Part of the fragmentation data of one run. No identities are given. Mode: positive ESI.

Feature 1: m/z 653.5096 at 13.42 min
#Peak m/z,int
110.0326,3
117.0910,2
169.0434,3
171.0368,2
179.0984,2
184.0741,2
185.0968,2
217.0795,2
229.1518,3
251.1892,2
261.1782,4
316.1960,3
325.2304,2
328.2259,2
329.2326,3
335.1779,2
339.2379,3
343.2224,2
344.2359,4
346.2491,10
425.1661,2
474.1538,3
485.0894,2
493.4305,2
598.4945,3
620.5869,3
621.5987,2
629.4196,4
635.5237,3
639.0836,3
649.4742,4
649.5432,2
650.4844,5
651.4955,35
653.5125,100

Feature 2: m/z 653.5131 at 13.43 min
#Peak m/z,int
95.0859,2
109.0986,3
137.0198,2
142.9375,2
157.1258,2
198.0621,2
217.1981,3
223.1274,6
265.2505,3
274.1848,2
299.8741,3
310.1310,2
330.2672,3
333.0466,2
346.2475,8
348.2757,5
364.7393,4
413.3585,2
447.4254,2
474.2139,3
543.4838,2
565.5645,2
604.7588,2
611.1873,3
625.0261,2
629.4272,3
635.4835,3
650.4623,5
651.3445,2
651.3956,3
651.4875,30
653.5134,100

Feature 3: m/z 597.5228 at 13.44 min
#Peak m/z,int
110.1013,3
123.1230,4
149.1351,2
178.1675,3
181.0793,3
185.0991,2
205.0890,4
213.1856,3
226.9143,3
254.1015,4
287.0750,3
303.2766,4
361.1460,3
367.8015,3
384.0018,4
404.0002,3
433.3985,2
435.1278,3
501.4125,3
529.4042,3
531.9399,3
534.2016,2
561.5790,3
576.5391,6
593.8958,5
594.1447,6
594.3631,3
594.4957,18
594.8870,3
595.0928,2
595.2822,3
595.3205,4
595.3739,4
595.5073,24
595.5864,3
597.5254,100

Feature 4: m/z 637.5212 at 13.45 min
#Peak m/z,int
81.0706,1
101.0704,1
180.1155,1
185.1187,1
222.8852,1
238.2283,1
250.2572,1
251.1959,1
262.1920,1
273.1847,2
275.1960,1
279.0690,1
308.2638,1
312.6795,1
330.2553,22
331.2607,5
430.9166,1
446.3313,1
448.4238,1
459.1086,1
547.6827,1
556.3546,1
572.5336,1
573.5216,1
583.6682,1
606.3885,1
606.4434,1
618.5475,2
634.1436,1
634.4188,1
634.4934,6
635.1251,1
635.3619,2
635.4380,1
635.5208,11
637.5165,100

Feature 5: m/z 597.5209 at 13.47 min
#Peak m/z,int
117.0727,5
142.9381,3
143.9354,4
160.0866,3
163.0024,3
205.1240,3
235.0477,4
252.1961,4
254.1006,4
255.2915,6
292.1959,3
296.0951,3
298.1391,4
310.3091,4
311.3263,3
317.1621,4
409.2164,3
445.8669,3
461.0384,3
470.2924,5
512.2921,3
530.4384,2
541.3483,3
560.3946,2
571.8919,4
576.5481,3
593.4951,4
593.9067,8
594.4973,8
594.6334,7
595.4261,5
595.5054,48
597.5214,100

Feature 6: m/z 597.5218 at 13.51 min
#Peak m/z,int
82.0707,6
95.0905,7
144.0514,6
162.0584,5
195.8016,8
226.9552,6
228.9928,4
229.0358,4
247.0066,4
299.2535,5
300.0898,3
325.8929,6
350.2215,6
373.2686,4
412.2404,4
422.1199,3
423.1515,5
464.2322,4
532.3502,2
580.4122,4
583.0933,3
594.4933,15
594.5927,4
594.6511,7
594.7361,5
595.5005,48
595.5936,4
595.9161,5
597.5201,100

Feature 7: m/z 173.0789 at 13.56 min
#Peak m/z,int
114.0648,11
129.0387,9
130.0601,26
148.9014,9
149.8483,5
150.9708,6
173.0784,100

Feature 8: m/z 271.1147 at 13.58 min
#Peak m/z,int
118.0873,10
133.9900,13
134.9988,9
142.9778,8
225.1000,13
269.1925,5
271.1157,100

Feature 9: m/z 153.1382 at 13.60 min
#Peak m/z,int
111.0685,13
153.1383,100

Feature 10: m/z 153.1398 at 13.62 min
#Peak m/z,int
135.0918,10
153.1384,100

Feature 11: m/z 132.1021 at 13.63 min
#Peak m/z,int
86.0952,79
120.0259,10
121.9627,15
132.0996,100

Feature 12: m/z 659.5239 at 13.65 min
#Peak m/z,int
89.0573,3
101.1073,5
111.0361,5
129.0546,3
149.1329,3
174.0078,4
181.1564,3
195.0951,6
248.1827,4
249.1755,4
279.1823,4
282.1506,3
284.2677,3
307.2671,5
326.9072,4
330.2505,4
348.2634,3
360.2923,4
370.1550,6
385.3174,3
419.3516,4
489.4275,4
507.4502,3
509.4249,3
582.8226,5
587.4103,4
629.1024,4
639.5264,3
655.5268,13
655.7324,3
656.4542,4
656.5245,93
657.4880,17
657.5412,100
659.5212,81

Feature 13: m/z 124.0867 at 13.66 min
#Peak m/z,int
123.0911,12
123.9646,1
124.0356,11
124.0865,100

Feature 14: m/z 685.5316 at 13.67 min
#Peak m/z,int
101.0656,2
115.0809,3
132.1021,2
145.1047,2
181.1258,3
215.2536,3
225.0416,3
228.8209,3
247.8289,3
263.1584,2
267.0596,2
270.2744,2
271.9673,2
277.1330,2
299.0570,2
358.9799,2
367.1302,2
381.2521,2
387.3217,3
432.0673,2
445.3569,3
456.3206,4
482.1660,3
525.3566,3
550.4279,3
574.3899,3
595.4252,2
662.1058,3
683.5347,19
685.5346,100

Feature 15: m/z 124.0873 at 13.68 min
#Peak m/z,int
83.0602,2
124.0866,100

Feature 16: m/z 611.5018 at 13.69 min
#Peak m/z,int
180.1141,5
219.2136,4
226.9451,5
235.2443,7
263.1816,4
309.7069,5
330.2476,19
357.2868,5
374.2347,6
405.3730,8
450.2785,4
455.3553,5
462.4037,4
472.3832,5
476.2619,5
485.4632,5
507.5707,4
511.4054,5
523.4266,6
523.4689,8
567.4735,4
569.4951,7
571.7160,4
573.5217,18
595.5554,4
608.1688,8
608.3234,12
608.4269,31
608.4798,11
609.0712,4
609.3389,6
609.4386,27
609.4861,58
609.7382,10
609.9529,4
611.5015,100

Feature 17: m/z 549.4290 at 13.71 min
#Peak m/z,int
95.0848,7
149.9250,10
165.0694,10
165.1249,7
223.2451,9
241.1573,6
242.1649,59
243.1741,11
255.9851,5
259.1679,6
260.1751,24
268.2578,5
286.3528,7
329.1721,5
329.2435,100
330.2548,75
331.2578,57
332.2602,12
333.2726,18
345.9782,5
362.2426,5
381.2391,7
386.2390,5
435.0174,7
436.8550,5
457.8669,5
493.3133,5
493.3561,23
494.3684,15
511.1805,7
511.2937,7
518.0199,7
528.4830,8
546.4558,5
547.4319,6
549.4283,56

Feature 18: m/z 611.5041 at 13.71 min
#Peak m/z,int
157.1034,6
170.1171,7
219.1761,7
275.2794,5
277.2152,5
301.2372,5
315.2638,6
330.2515,9
330.6843,7
347.2822,5
378.2688,5
397.0010,5
423.3276,5
446.4174,6
453.3839,5
455.3303,6
465.3084,7
471.3582,6
489.4565,5
511.4211,7
515.4466,6
533.3107,5
569.4985,6
587.2412,6
595.5575,5
602.7470,6
607.8994,7
608.0093,8
608.4252,35
608.9341,5
609.0799,6
609.3521,7
609.4318,13
609.4833,74
609.7566,6
611.5025,100

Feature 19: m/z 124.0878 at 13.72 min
#Peak m/z,int
83.0585,2
124.0879,100

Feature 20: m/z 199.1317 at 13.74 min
#Peak m/z,int
102.0582,7
139.0839,8
140.1458,4
155.9828,10
156.9510,7
172.9251,9
185.1149,7
199.1304,100

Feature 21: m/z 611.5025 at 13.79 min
#Peak m/z,int
145.0989,3
149.1356,5
184.0716,3
184.8913,4
263.2297,4
277.2562,3
282.2938,4
282.3151,4
309.1624,4
313.2508,3
329.2503,3
330.2625,4
352.0700,3
403.3226,3
446.4243,3
451.3633,3
455.2282,3
475.2593,3
489.4593,3
506.3388,4
511.4185,3
547.3943,3
569.4849,3
573.4962,3
607.9152,8
608.1694,11
608.4218,11
608.4656,3
608.6700,12
608.9102,3
609.1775,4
609.3465,5
609.4258,9
609.4783,21
609.6081,5
611.5016,100

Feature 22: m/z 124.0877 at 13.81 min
#Peak m/z,int
123.0921,18
123.9634,8
124.0461,4
124.0876,100
124.1604,2

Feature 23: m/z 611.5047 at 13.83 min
#Peak m/z,int
133.1027,4
176.7930,4
189.1263,3
200.1361,4
200.8961,3
226.9601,3
245.2378,3
263.1719,4
264.1629,3
279.2352,3
357.2874,3
362.2413,4
383.3167,3
390.2331,3
412.3219,3
467.3926,3
479.3984,3
499.3661,3
505.4417,3
512.4174,3
523.4460,7
544.9953,3
545.4967,3
578.5245,2
596.5052,3
600.7571,3
607.9178,4
608.1703,10
608.4797,5
608.6389,3
609.0167,4
609.3505,4
609.4189,8
609.4897,32
609.7653,5
611.5026,100

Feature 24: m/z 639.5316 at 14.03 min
#Peak m/z,int
165.0893,1
330.2533,13
331.2544,4
636.5199,2
637.5183,100
639.5329,100

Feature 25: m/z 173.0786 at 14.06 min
#Peak m/z,int
131.0577,12
173.0798,100

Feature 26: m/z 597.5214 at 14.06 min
#Peak m/z,int
115.0791,3
167.0154,3
203.1791,4
226.9418,8
241.8303,4
283.3147,3
322.9041,2
362.9134,3
366.0416,2
405.3662,3
422.7869,4
431.7698,4
441.6948,2
448.3579,4
511.2865,3
541.3414,4
552.9583,4
566.5116,3
579.6396,3
594.1958,3
594.4516,3
594.5083,4
594.5625,2
594.6499,2
595.2342,2
595.3337,2
595.3933,5
595.5055,78
595.7851,2
597.5222,100

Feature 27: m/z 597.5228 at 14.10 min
#Peak m/z,int
117.0915,3
158.9678,2
164.9145,2
241.0011,3
278.8371,3
387.0312,1
389.2441,2
423.1647,3
458.9928,2
459.9291,2
462.0999,2
483.0402,2
511.3143,3
512.2726,2
525.3642,2
530.9935,3
531.4967,2
594.5032,4
594.6642,3
595.4313,7
595.5032,87
595.6970,2
595.9072,1
597.5219,100

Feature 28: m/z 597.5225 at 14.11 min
#Peak m/z,int
97.0650,3
117.0900,2
158.9649,3
177.1319,3
185.8890,2
189.0176,2
215.1449,4
226.9543,2
231.0668,3
283.1931,4
299.0651,2
331.1745,3
363.1322,2
372.9569,2
430.9192,2
431.9038,2
437.1284,2
437.2451,2
438.2874,3
441.0550,2
446.9937,2
453.4265,2
460.9944,2
533.0123,2
551.8625,2
570.0734,2
580.8497,4
584.4066,3
588.2150,2
594.4835,2
594.5368,3
595.4272,4
595.5027,56
595.6265,2
595.6860,3
597.5187,100

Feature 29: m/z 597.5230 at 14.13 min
#Peak m/z,int
115.0752,3
133.9817,2
158.9686,3
167.8919,2
216.8999,2
258.8910,1
322.2586,1
325.2169,1
362.9229,1
395.2774,2
426.8613,2
433.2844,2
461.0085,2
465.2299,2
466.5275,1
511.4417,2
529.1414,1
563.6222,3
565.7173,1
567.7695,1
577.5423,1
592.0767,1
593.9096,4
594.4038,3
594.4319,2
595.0907,2
595.2001,1
595.5098,34
597.5200,100

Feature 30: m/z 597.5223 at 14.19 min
#Peak m/z,int
90.9784,3
117.0920,2
157.1240,4
158.9630,3
159.9865,3
225.2156,3
226.9534,5
233.0220,2
235.0585,2
255.0610,3
255.1845,2
293.1985,3
303.2798,2
325.1649,2
389.2595,2
395.0034,2
448.1431,2
468.3180,2
482.0084,2
482.4026,2
526.2823,2
528.0353,2
545.3707,3
548.0400,3
561.3562,3
577.5549,2
579.5202,2
590.5130,2
593.9208,3
594.1688,3
594.4618,2
594.7351,3
595.3932,4
595.5052,100
595.6474,2
597.5247,81

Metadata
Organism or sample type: Mus musculus
Acquired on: maXis
Preparation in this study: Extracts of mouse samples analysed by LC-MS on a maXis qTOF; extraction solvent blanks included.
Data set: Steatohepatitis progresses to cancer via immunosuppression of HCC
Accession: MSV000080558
